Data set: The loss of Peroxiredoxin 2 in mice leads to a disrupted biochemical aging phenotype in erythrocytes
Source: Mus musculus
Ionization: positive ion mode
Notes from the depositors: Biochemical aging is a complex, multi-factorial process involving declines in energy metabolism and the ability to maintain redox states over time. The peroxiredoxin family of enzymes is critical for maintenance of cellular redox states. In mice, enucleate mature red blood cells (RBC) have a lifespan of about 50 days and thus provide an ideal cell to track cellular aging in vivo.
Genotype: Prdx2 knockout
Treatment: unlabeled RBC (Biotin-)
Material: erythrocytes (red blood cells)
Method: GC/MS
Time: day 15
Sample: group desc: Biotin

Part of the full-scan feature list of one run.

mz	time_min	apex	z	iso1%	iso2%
146.6	15.36	1.5e5	-	-	-
252.2	15.36	6.5e4	-	-	-
265.1	15.37	1.4e5	-	-	-
145.8	15.37	8.1e4	-	-	-
254.9	15.37	7.5e4	-	-	-
95.1	15.37	7.3e4	-	-	-
356.2	15.37	7.1e4	-	-	-
71.2	15.37	7.0e4	-	-	-
237.1	15.37	6.4e4	-	-	-
116.8	15.38	6.5e4	-	-	-
163.2	15.38	9.4e4	-	-	-
430.6	15.38	8.7e4	-	-	-
197.1	15.39	1.2e5	-	-	-
266.2	15.39	7.1e4	-	-	-
339.5	15.39	8.3e4	-	-	-
149.3	15.39	8.2e4	-	-	-
146.2	15.40	9.1e4	-	-	-
117.1	15.40	9.1e4	-	-	-
279.2	15.40	6.8e4	-	-	-
179.1	15.40	6.5e4	-	-	-
115.2	15.40	6.4e4	-	-	-
132.3	15.40	1.2e5	-	-	-
354.8	15.40	1.2e5	-	-	-
295.1	15.40	1.0e5	-	-	-
219.1	15.40	9.9e4	-	-	-
160.9	15.40	7.2e4	-	-	-
399.1	15.40	7.1e4	-	-	-
264.4	15.41	7.0e4	-	-	-
145.3	15.41	6.4e4	-	-	-
102.8	15.41	7.5e4	-	-	-
91.2	15.42	6.3e4	-	-	-
267.1	15.42	2.1e5	-	-	-
95.4	15.42	9.2e4	-	-	-
220.4	15.42	6.8e4	-	-	-
205.9	15.42	2.5e5	-	-	-
204.4	15.43	8.0e4	-	-	-
146.3	15.43	1.3e5	-	-	-
268.1	15.43	9.1e4	-	-	-
118.1	15.43	6.5e4	-	-	-
69.1	15.44	6.6e4	-	-	-
325.0	15.45	2.3e5	-	-	-
280.3	15.45	1.6e5	-	-	-
431.2	15.45	1.0e5	-	-	-
103.1	15.45	7.0e4	-	-	-
356.0	15.45	9.2e4	-	-	-
278.6	15.45	7.2e4	-	-	-
219.2	15.46	7.8e4	-	-	-
430.5	15.46	6.3e4	-	-	-
401.2	15.46	8.6e4	-	-	-
197.2	15.47	9.4e4	-	-	-
149.1	15.47	8.2e4	-	-	-
116.7	15.47	6.6e4	-	-	-
340.3	15.47	1.3e5	-	-	-
93.1	15.47	7.8e4	-	-	-
431.2	15.47	1.2e5	1	27	-
118.7	15.47	6.5e4	-	-	-
203.9	15.48	8.1e4	-	-	-
294.8	15.48	6.4e4	-	-	-
342.9	15.48	1.1e5	-	-	-
430.0	15.49	8.0e4	-	-	-
328.3	15.49	7.6e4	-	-	-
120.5	15.49	6.3e4	-	-	-
132.1	15.49	7.0e4	-	-	-
429.1	15.49	1.6e5	-	-	-
266.7	15.49	8.1e4	-	-	-
59.3	15.49	6.9e4	-	-	-
190.2	15.50	9.9e4	-	-	-
204.5	15.50	9.8e4	-	-	-
249.9	15.50	7.9e4	-	-	-
105.2	15.50	6.5e4	-	-	-
192.1	15.51	1.6e5	-	-	-
249.1	15.51	1.2e5	-	-	-
96.9	15.51	9.4e4	-	-	-
223.1	15.51	7.4e4	-	-	-
266.1	15.51	6.7e4	-	-	-
134.1	15.52	7.3e4	-	-	-
103.1	15.52	6.8e4	-	-	-
176.5	15.52	6.4e4	-	-	-
354.7	15.52	1.3e5	-	-	-
251.0	15.52	8.0e4	-	-	-
268.1	15.52	7.6e4	-	-	-
91.1	15.53	7.0e4	-	-	-
430.2	15.53	9.2e4	-	-	-
266.1	15.53	6.6e4	-	-	-
163.1	15.54	8.5e4	-	-	-
401.1	15.54	7.1e4	-	-	-
57.1	15.54	7.4e4	-	-	-
356.2	15.54	8.6e4	-	-	-
103.1	15.54	7.4e4	-	-	-
204.0	15.55	1.0e5	-	-	-
489.2	15.55	1.0e5	-	-	-
59.2	15.55	8.6e4	-	-	-
195.1	15.55	6.8e4	-	-	-
326.1	15.56	1.1e5	-	-	-
253.1	15.56	8.0e4	-	-	-
204.8	15.57	1.3e5	-	-	-
266.7	15.57	7.9e4	-	-	-
134.0	15.57	6.7e4	-	-	-
176.1	15.57	6.7e4	-	-	-
206.0	15.57	2.6e5	-	-	-
220.9	15.57	2.0e5	-	-	-
415.1	15.58	9.8e4	-	-	-
324.4	15.59	6.3e4	-	-	-
430.1	15.59	1.3e5	-	-	-
355.1	15.59	1.8e5	-	-	-
312.0	15.59	6.8e4	-	-	-
95.9	15.60	2.5e5	-	-	-
135.1	15.60	1.2e5	-	-	-
131.2	15.60	8.1e4	-	-	-
279.5	15.60	8.1e4	-	-	-
103.0	15.60	7.0e4	-	-	-
132.8	15.61	1.4e5	-	-	-
264.7	15.61	7.1e4	-	-	-
146.3	15.62	1.5e5	-	-	-
189.2	15.62	7.9e4	-	-	-
279.0	15.62	7.6e4	-	-	-
383.0	15.62	6.5e4	-	-	-
327.5	15.63	7.3e4	-	-	-
55.2	15.64	8.3e4	-	-	-
77.1	15.64	8.1e4	-	-	-
326.0	15.64	1.1e5	-	-	-
268.2	15.64	7.6e4	-	-	-
205.2	15.65	1.9e5	-	-	-
148.4	15.65	1.3e5	-	-	-
132.2	15.65	1.2e5	-	-	-
338.7	15.65	6.7e4	-	-	-
165.1	15.65	6.4e4	-	-	-
178.4	15.65	6.3e4	-	-	-
204.4	15.66	8.7e4	-	-	-
356.3	15.66	8.3e4	-	-	-
72.3	15.66	2.9e5	-	-	-
328.1	15.66	9.2e4	-	-	-
118.6	15.66	6.8e4	-	-	-
340.5	15.67	1.8e5	-	-	-
251.3	15.67	8.5e4	-	-	-
401.0	15.67	1.3e5	1	29	25
220.7	15.67	1.1e5	-	-	-
97.1	15.67	6.9e4	-	-	-
268.1	15.67	6.8e4	-	-	-
416.6	15.67	6.6e4	-	-	-
210.2	15.68	8.7e4	-	-	-
197.2	15.68	7.0e4	-	-	-
253.3	15.69	9.1e4	-	-	-
430.2	15.69	7.7e4	-	-	-
280.3	15.69	1.7e5	-	-	-
130.8	15.69	6.8e4	-	-	-
149.4	15.69	6.8e4	-	-	-
118.2	15.69	6.3e4	-	-	-
415.1	15.70	9.3e4	-	-	-
131.3	15.70	7.0e4	-	-	-
165.0	15.70	6.6e4	-	-	-
339.1	15.70	7.3e4	-	-	-
340.2	15.71	9.4e4	-	-	-
431.2	15.71	8.4e4	1	46	-
428.7	15.71	1.1e5	-	-	-
219.3	15.71	7.1e4	-	-	-
205.4	15.71	1.6e5	-	-	-
354.8	15.71	1.0e5	-	-	-
96.8	15.71	9.1e4	-	-	-
146.1	15.71	8.6e4	-	-	-
190.2	15.72	8.3e4	-	-	-
197.2	15.72	7.9e4	-	-	-
222.2	15.73	7.5e4	-	-	-
132.4	15.73	9.4e4	-	-	-
325.9	15.74	1.0e5	-	-	-
239.1	15.74	6.4e4	-	-	-
135.1	15.74	1.4e5	-	-	-
71.8	15.74	8.9e4	-	-	-
401.2	15.74	8.2e4	-	-	-
146.5	15.74	2.0e5	-	-	-
253.0	15.74	8.0e4	-	-	-
177.0	15.75	1.2e5	-	-	-
105.1	15.75	7.2e4	-	-	-
57.1	15.75	6.5e4	-	-	-
251.1	15.75	9.0e4	-	-	-
266.2	15.75	7.9e4	-	-	-
96.9	15.75	7.6e4	-	-	-
55.1	15.75	6.6e4	-	-	-
415.2	15.76	1.2e5	-	-	-
204.2	15.76	9.8e4	-	-	-
248.7	15.76	7.6e4	-	-	-
163.1	15.76	7.6e4	-	-	-
145.1	15.76	6.9e4	-	-	-
428.2	15.76	6.7e4	-	-	-
145.6	15.76	7.4e4	-	-	-
253.2	15.77	8.3e4	-	-	-
324.3	15.77	7.5e4	-	-	-
78.1	15.77	6.7e4	-	-	-
194.1	15.78	6.7e4	-	-	-
341.9	15.79	1.9e5	-	-	-
210.1	15.79	9.2e4	-	-	-
428.9	15.79	1.7e5	-	-	-
117.0	15.79	6.7e4	-	-	-
266.0	15.79	7.4e4	-	-	-
339.1	15.80	7.1e4	-	-	-
146.6	15.80	2.0e5	-	-	-
280.4	15.80	1.7e5	-	-	-
77.1	15.80	7.7e4	-	-	-
340.3	15.81	9.1e4	-	-	-
131.1	15.81	7.8e4	-	-	-
69.0	15.81	6.5e4	-	-	-
134.0	15.81	8.1e4	-	-	-
135.3	15.81	7.8e4	-	-	-
178.2	15.81	6.5e4	-	-	-
284.4	15.82	8.2e4	-	-	-
134.3	15.82	8.6e4	-	-	-
324.8	15.83	1.6e5	-	-	-
197.2	15.83	1.1e5	-	-	-
89.0	15.83	6.3e4	-	-	-
344.1	15.84	8.5e4	-	-	-
195.2	15.84	7.0e4	-	-	-
130.9	15.84	8.2e4	-	-	-
283.9	15.84	8.1e4	-	-	-
326.1	15.85	1.3e5	-	-	-
103.0	15.86	7.8e4	-	-	-
282.9	15.86	1.4e5	-	-	-
145.7	15.87	6.4e4	-	-	-
431.2	15.88	7.7e4	1	36	-
357.1	15.88	6.9e4	-	-	-
115.1	15.88	6.5e4	-	-	-
280.3	15.89	1.1e5	-	-	-
326.7	15.89	9.4e4	-	-	-
132.2	15.89	8.9e4	-	-	-
117.0	15.89	7.5e4	-	-	-
96.8	15.89	1.1e5	-	-	-
428.7	15.90	8.5e4	-	-	-
239.0	15.90	7.3e4	-	-	-
415.0	15.90	1.0e5	-	-	-
146.2	15.90	9.6e4	-	-	-
190.5	15.90	9.4e4	-	-	-
416.2	15.90	6.9e4	-	-	-
313.3	15.91	9.0e4	-	-	-
206.1	15.91	2.7e5	-	-	-
204.7	15.91	7.9e4	-	-	-
197.2	15.92	8.6e4	-	-	-
129.2	15.92	6.5e4	-	-	-
205.7	15.92	1.7e5	-	-	-
311.3	15.93	2.1e5	-	-	-
103.0	15.93	6.6e4	-	-	-
279.2	15.93	6.3e4	-	-	-
163.1	15.94	8.6e4	-	-	-
295.3	15.94	6.5e4	-	-	-
328.0	15.94	7.3e4	-	-	-
177.1	15.95	1.2e5	-	-	-
134.1	15.95	8.6e4	-	-	-
339.1	15.95	6.6e4	-	-	-
135.1	15.95	1.2e5	-	-	-
57.1	15.95	7.8e4	-	-	-
221.2	15.96	2.0e5	-	-	-
311.5	15.96	1.7e5	-	-	-
343.1	15.96	1.5e5	-	-	-
428.8	15.96	1.4e5	-	-	-
253.1	15.96	1.1e5	-	-	-
55.1	15.96	8.2e4	-	-	-
222.1	15.96	7.2e4	-	-	-
329.1	15.96	6.6e4	-	-	-
145.9	15.96	7.6e4	-	-	-
355.2	15.97	2.0e5	-	-	-
146.3	15.97	1.3e5	-	-	-
204.0	15.98	8.7e4	-	-	-
71.2	15.98	7.9e4	-	-	-
278.6	15.98	8.5e4	-	-	-
131.1	15.98	7.9e4	-	-	-
297.2	15.99	9.4e4	-	-	-
326.1	15.99	8.5e4	-	-	-
69.1	15.99	7.8e4	-	-	-
354.4	15.99	6.3e4	-	-	-
77.2	16.00	7.6e4	-	-	-
223.2	16.00	6.6e4	1	21	-
105.0	16.00	6.6e4	-	-	-
340.4	16.01	1.4e5	-	-	-
401.3	16.01	7.1e4	-	-	-
249.1	16.01	1.1e5	-	-	-
339.6	16.01	8.9e4	-	-	-
220.5	16.01	7.4e4	-	-	-
253.1	16.02	8.4e4	-	-	-
148.1	16.03	1.5e5	-	-	-
119.0	16.03	1.1e5	-	-	-
132.2	16.03	1.0e5	-	-	-
401.0	16.03	7.9e4	-	-	-
133.1	16.03	2.3e5	-	-	-
145.8	16.03	7.4e4	-	-	-
149.4	16.03	6.6e4	-	-	-
327.5	16.04	8.0e4	-	-	-
189.0	16.04	7.5e4	-	-	-
194.1	16.04	8.1e4	-	-	-
165.1	16.04	6.5e4	-	-	-
195.1	16.05	1.1e5	-	-	-
280.2	16.05	1.0e5	-	-	-
343.3	16.05	7.1e4	-	-	-
115.1	16.05	7.7e4	-	-	-
131.1	16.05	6.9e4	-	-	-
95.2	16.05	6.5e4	-	-	-
177.1	16.06	1.2e5	-	-	-
324.4	16.06	8.8e4	-	-	-
328.1	16.06	8.6e4	-	-	-
204.0	16.06	8.9e4	-	-	-
313.1	16.08	6.7e4	1	32	-
326.1	16.08	9.1e4	-	-	-
295.1	16.08	6.8e4	-	-	-
205.4	16.09	1.9e5	-	-	-
145.0	16.09	6.5e4	-	-	-
149.0	16.10	1.2e5	-	-	-
176.0	16.10	6.4e4	-	-	-
204.9	16.10	8.7e4	-	-	-
489.1	16.11	6.7e4	-	-	-
78.0	16.11	6.6e4	-	-	-
267.4	16.11	1.2e5	-	-	-
96.9	16.11	9.9e4	-	-	-
134.3	16.11	7.5e4	-	-	-
344.2	16.11	6.5e4	-	-	-
268.1	16.12	8.2e4	-	-	-
342.1	16.12	2.1e5	-	-	-
279.0	16.12	7.4e4	-	-	-
203.3	16.13	8.5e4	-	-	-
179.2	16.13	8.5e4	-	-	-
328.1	16.13	7.8e4	-	-	-
210.2	16.13	1.2e5	-	-	-
191.9	16.13	9.8e4	-	-	-
95.3	16.14	8.8e4	-	-	-
219.2	16.14	8.7e4	-	-	-
356.2	16.14	1.2e5	-	-	-
163.1	16.15	8.9e4	-	-	-
119.1	16.15	1.2e5	-	-	-
134.1	16.15	9.8e4	-	-	-
146.1	16.15	9.8e4	-	-	-
95.9	16.16	2.7e5	-	-	-
279.4	16.16	7.6e4	-	-	-
266.4	16.17	1.1e5	-	-	-
205.8	16.18	2.5e5	-	-	-
145.3	16.18	7.5e4	-	-	-
104.4	16.18	7.1e4	-	-	-
114.9	16.18	6.8e4	-	-	-
280.5	16.19	2.3e5	-	-	-
146.3	16.19	1.0e5	-	-	-
119.0	16.19	9.2e4	-	-	-
284.1	16.19	9.6e4	-	-	-
117.0	16.19	7.8e4	-	-	-
197.2	16.19	6.7e4	-	-	-
55.1	16.20	6.8e4	-	-	-
249.1	16.20	9.4e4	-	-	-
429.6	16.20	7.4e4	-	-	-
222.2	16.20	7.1e4	-	-	-
354.8	16.20	9.3e4	-	-	-
96.8	16.21	7.4e4	-	-	-
239.1	16.21	7.2e4	-	-	-
220.8	16.21	1.7e5	-	-	-
431.1	16.21	7.4e4	-	-	-
194.1	16.21	6.8e4	-	-	-
192.4	16.22	1.1e5	-	-	-
326.1	16.22	8.5e4	-	-	-
311.1	16.22	7.0e4	1	22	-
204.1	16.22	7.7e4	-	-	-
205.5	16.23	1.9e5	-	-	-
204.7	16.23	9.3e4	-	-	-
130.8	16.23	7.2e4	-	-	-
132.4	16.23	1.2e5	-	-	-
326.0	16.23	8.8e4	-	-	-
253.1	16.24	1.2e5	-	-	-
430.2	16.24	1.1e5	-	-	-
279.8	16.25	6.9e4	-	-	-
429.0	16.25	1.8e5	-	-	-
144.9	16.25	8.2e4	-	-	-
356.2	16.25	7.3e4	-	-	-
190.4	16.25	9.7e4	-	-	-
210.2	16.26	8.3e4	-	-	-
163.0	16.26	7.7e4	-	-	-
266.1	16.26	8.3e4	-	-	-
194.1	16.27	1.0e5	-	-	-
77.2	16.27	8.4e4	-	-	-
89.0	16.28	7.4e4	-	-	-
268.0	16.28	6.5e4	-	-	-
204.3	16.28	8.3e4	-	-	-
195.1	16.28	8.1e4	-	-	-
197.2	16.28	8.0e4	-	-	-
328.1	16.29	7.3e4	-	-	-
132.9	16.29	2.2e5	-	-	-
429.2	16.30	1.5e5	-	-	-
59.1	16.30	1.3e5	-	-	-
266.3	16.30	1.0e5	-	-	-
326.1	16.30	1.0e5	-	-	-
145.2	16.30	8.0e4	-	-	-
312.9	16.31	7.7e4	-	-	-
176.2	16.31	7.5e4	-	-	-
81.0	16.31	7.0e4	-	-	-
429.0	16.32	1.6e5	-	-	-
249.1	16.32	1.1e5	-	-	-
338.1	16.32	7.2e4	-	-	-
72.3	16.33	2.4e5	-	-	-
133.1	16.33	1.8e5	-	-	-
221.5	16.33	8.1e4	-	-	-
117.1	16.33	7.0e4	-	-	-
165.1	16.33	6.5e4	-	-	-
205.1	16.33	1.9e5	-	-	-
401.0	16.33	1.0e5	-	-	-
340.1	16.33	9.4e4	-	-	-
356.2	16.33	8.5e4	-	-	-
284.1	16.33	8.2e4	1	27	-
279.5	16.33	7.4e4	-	-	-
197.2	16.33	7.1e4	-	-	-
